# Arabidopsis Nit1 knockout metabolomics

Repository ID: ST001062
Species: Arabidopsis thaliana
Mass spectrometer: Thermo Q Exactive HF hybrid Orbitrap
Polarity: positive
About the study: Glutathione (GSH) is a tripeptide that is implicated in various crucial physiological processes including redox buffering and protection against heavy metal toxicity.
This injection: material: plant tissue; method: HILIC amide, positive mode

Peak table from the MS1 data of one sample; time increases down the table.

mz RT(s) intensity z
325.1430 486 1.5e6 -
221.1135 486 1.4e6 -
100.0758 486 7.5e6 -
113.0000 486 2.3e6 -
219.0501 486 1.2e6 -
83.0605 487 6.1e6 -
429.1331 487 3.9e6 1
134.0974 487 2.2e6 -
209.0845 487 2.2e6 1
112.0871 487 2.1e6 -
375.1770 487 2.0e6 -
499.1963 487 1.7e6 -
454.1860 487 1.6e6 1
303.1666 487 7.9e6 1
230.1979 487 3.9e6 -
545.2384 487 1.6e6 -
189.1236 487 7.8e6 1
112.0758 487 7.5e6 -
287.0700 487 7.1e6 1
404.1767 487 4.0e6 1
213.0639 487 3.4e6 -
197.0898 487 2.4e6 -
200.1760 487 1.6e6 -
156.1496 487 1.1e6 -
349.2086 488 8.4e6 1
70.0653 488 5.5e6 -
272.1608 488 3.1e6 1
217.1185 488 2.2e6 1
265.1220 488 1.5e6 -
157.0973 488 1.1e6 -
249.1084 488 2.0e6 -
116.0708 489 5.9e6 -
356.1192 489 2.2e6 1
118.0652 489 1.9e6 -
510.2200 489 1.9e6 -
585.2655 489 1.6e6 -
158.0814 489 1.5e6 -
382.2010 489 1.4e6 -
278.1060 489 1.2e6 -
434.1054 489 1.2e6 -
416.1769 489 1.2e6 -
88.0758 489 8.1e6 -
357.2137 489 5.6e6 1
306.1487 489 3.7e6 1
162.0949 489 2.9e6 -
592.2635 489 1.2e6 -
187.1079 489 7.2e6 -
164.0707 489 4.8e6 1
419.1455 489 2.4e6 -
243.1091 489 2.2e6 -
369.2137 489 2.0e6 1
306.0490 489 1.9e6 -
192.0654 489 1.6e6 -
494.1872 489 1.4e6 1
150.0762 489 1.3e6 -
248.0321 489 1.2e6 1
329.1347 489 1.2e6 -
446.1299 489 1.1e6 -
315.1224 489 1.1e6 -
173.0924 490 8.7e6 1
184.0719 491 5.2e6 1
219.0978 491 4.5e6 1
229.1298 491 3.2e6 1
278.1238 491 3.1e6 1
286.1417 491 3.0e6 1
259.0929 491 1.7e6 -
228.0998 491 1.3e6 -
319.0963 491 2.1e6 -
245.0061 491 2.1e6 -
277.1034 492 2.0e6 -
286.0926 492 1.7e6 1
343.1981 492 1.7e6 1
240.2072 492 1.3e6 -
229.0323 492 1.3e6 -
241.0821 492 1.2e6 1
189.0396 492 1.2e6 -
204.0870 492 1.1e6 -
256.2022 492 1.6e6 -
116.0707 493 7.6e6 1
135.0846 493 6.6e6 1
261.1084 493 2.4e6 -
247.1292 493 2.4e6 1
432.2459 493 2.3e6 1
510.2200 493 4.7e6 1
71.0493 493 1.3e6 -
90.0551 494 8.9e6 -
100.0758 494 7.6e6 -
502.2625 494 2.8e6 1
121.0690 494 2.7e6 -
314.1097 494 3.6e6 1
64.0190 496 5.0e6 -
64.0201 496 3.1e6 -
73.0289 496 1.9e6 -
258.2174 496 1.7e6 1
462.1067 496 1.1e6 -
115.0865 496 4.1e6 -
214.0834 496 2.8e6 -
170.1653 496 6.5e6 1
388.1353 496 6.1e6 1
207.0802 496 1.5e6 -
416.1402 496 1.1e6 -
224.1130 497 9.4e6 1
157.0609 497 6.6e6 1
164.0919 497 3.8e6 1
118.0864 497 3.2e6 -
125.0710 497 2.9e6 -
321.1592 497 1.8e6 -
196.0642 497 1.8e6 -
370.1647 497 1.7e6 -
139.0867 497 1.7e6 -
258.1091 497 1.4e6 -
252.1081 497 1.3e6 -
398.1297 497 1.2e6 -
349.2086 497 1.2e6 -
95.0605 497 1.2e6 -
176.1050 497 3.4e6 -
70.0652 497 2.8e6 -
152.0568 497 2.5e6 -
259.1290 497 1.2e6 -
143.0946 497 1.2e6 -
97.0762 497 1.1e6 -
312.1305 498 3.3e6 1
289.1219 498 1.2e6 -
85.0285 498 1.2e6 -
251.1063 498 4.1e6 -
233.1210 498 2.1e6 -
421.1932 498 2.1e6 -
517.2241 498 1.5e6 1
143.0817 498 1.4e6 -
254.1138 498 6.5e6 1
176.0919 498 6.4e6 1
366.1092 498 1.8e6 -
382.0830 498 1.5e6 -
671.2666 498 1.4e6 -
69.0336 499 1.9e6 -
361.0705 499 2.6e6 -
462.1822 499 5.9e6 1
400.1453 499 5.1e6 1
256.1021 499 4.4e6 1
238.0924 499 2.8e6 -
109.0285 499 1.9e6 -
580.2087 499 1.6e6 -
527.1587 499 1.3e6 1
363.0687 499 1.3e6 -
432.1714 499 1.2e6 -
198.0973 500 8.7e6 1
259.0815 500 6.0e6 1
69.0337 500 5.8e6 -
342.1397 500 4.3e6 1
307.1026 500 4.2e6 1
99.0442 500 3.9e6 -
234.0974 500 3.7e6 1
90.0356 500 3.6e6 -
358.1347 500 3.0e6 -
534.2034 500 2.6e6 1
284.0979 500 2.4e6 -
90.0374 500 2.1e6 -
272.1260 500 2.1e6 -
274.0924 500 2.1e6 1
168.0657 500 2.0e6 -
128.0424 500 1.9e6 -
388.1824 500 1.9e6 1
515.2605 500 1.9e6 1
592.2090 500 1.7e6 1
265.1219 500 1.7e6 -
115.0391 500 1.6e6 -
330.1398 500 1.5e6 -
204.0868 500 1.4e6 -
277.0920 500 1.3e6 -
271.0815 500 1.2e6 -
522.2031 500 1.2e6 -
300.1289 500 3.9e6 1
340.1242 500 3.0e6 -
252.1444 500 2.7e6 1
246.1451 500 2.3e6 -
210.0800 500 1.2e6 -
143.1544 501 4.3e6 1
298.1322 502 8.5e6 1
144.0657 502 6.6e6 1
148.0791 502 6.3e6 1
174.0876 502 5.2e6 -
504.1928 502 3.5e6 1
263.1240 502 3.5e6 1
130.0864 502 2.6e6 -
98.0602 502 2.6e6 -
209.0446 502 1.7e6 -
84.0809 502 1.6e6 -
261.1084 502 1.4e6 -
180.0658 502 1.2e6 -
615.2225 502 1.2e6 1
487.1564 502 1.2e6 1
294.1190 502 3.6e6 1
387.1619 502 1.7e6 -
354.0790 502 1.6e6 1
284.1165 502 1.1e6 -
550.1991 502 1.1e6 -
85.0285 503 7.3e6 -
117.0547 503 2.3e6 -
231.1817 503 2.1e6 1
141.0005 503 1.8e6 -
